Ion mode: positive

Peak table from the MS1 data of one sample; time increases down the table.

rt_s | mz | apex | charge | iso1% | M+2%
801 | 101.065 | 1.9e1 | - | - | -
802 | 185.990 | 2.1e1 | - | - | -
802 | 140.997 | 4.6e1 | - | - | -
803 | 111.520 | 8.1e1 | - | - | -
803 | 158.967 | 7.9e1 | - | - | -
803 | 531.387 | 1.6e1 | - | - | -
803 | 110.516 | 1.4e1 | - | - | -
803 | 147.966 | 1.1e1 | - | - | -
803 | 112.122 | 7.9e0 | - | - | -
804 | 149.962 | 1.2e1 | - | - | -
804 | 109.017 | 7.9e0 | - | - | -
805 | 111.473 | 5.1e0 | - | - | -
805 | 112.130 | 3.3e0 | - | - | -
806 | 112.521 | 6.3e1 | - | - | -
806 | 137.960 | 8.6e0 | - | - | -
806 | 157.996 | 9.6e0 | - | - | -
807 | 165.981 | 4.3e1 | - | - | -
808 | 609.655 | 6.1e0 | - | - | -
808 | 109.022 | 7.7e0 | - | - | -
809 | 153.953 | 1.7e1 | - | - | -
809 | 102.037 | 1.2e1 | - | - | -
809 | 140.956 | 2.7e1 | - | - | -
810 | 169.981 | 8.1e0 | - | - | -
810 | 161.972 | 6.1e0 | - | - | -
810 | 113.018 | 5.4e1 | - | - | -
810 | 101.072 | 3.8e1 | - | - | -
810 | 341.274 | 1.7e1 | - | - | -
811 | 143.962 | 8.8e1 | - | - | -
811 | 385.285 | 1.7e1 | - | - | -
811 | 119.047 | 5.8e0 | - | - | -
812 | 125.965 | 1.9e1 | - | - | -
812 | 534.511 | 8.1e0 | - | - | -
812 | 158.967 | 6.9e1 | - | - | -
813 | 142.992 | 1.5e1 | - | - | -
813 | 607.614 | 9.1e0 | - | - | -
813 | 112.521 | 4.9e1 | - | - | -
813 | 165.989 | 4.4e1 | - | - | -
813 | 295.904 | 1.2e1 | - | - | -
813 | 102.087 | 6.1e0 | - | - | -
814 | 108.016 | 2.1e1 | - | - | -
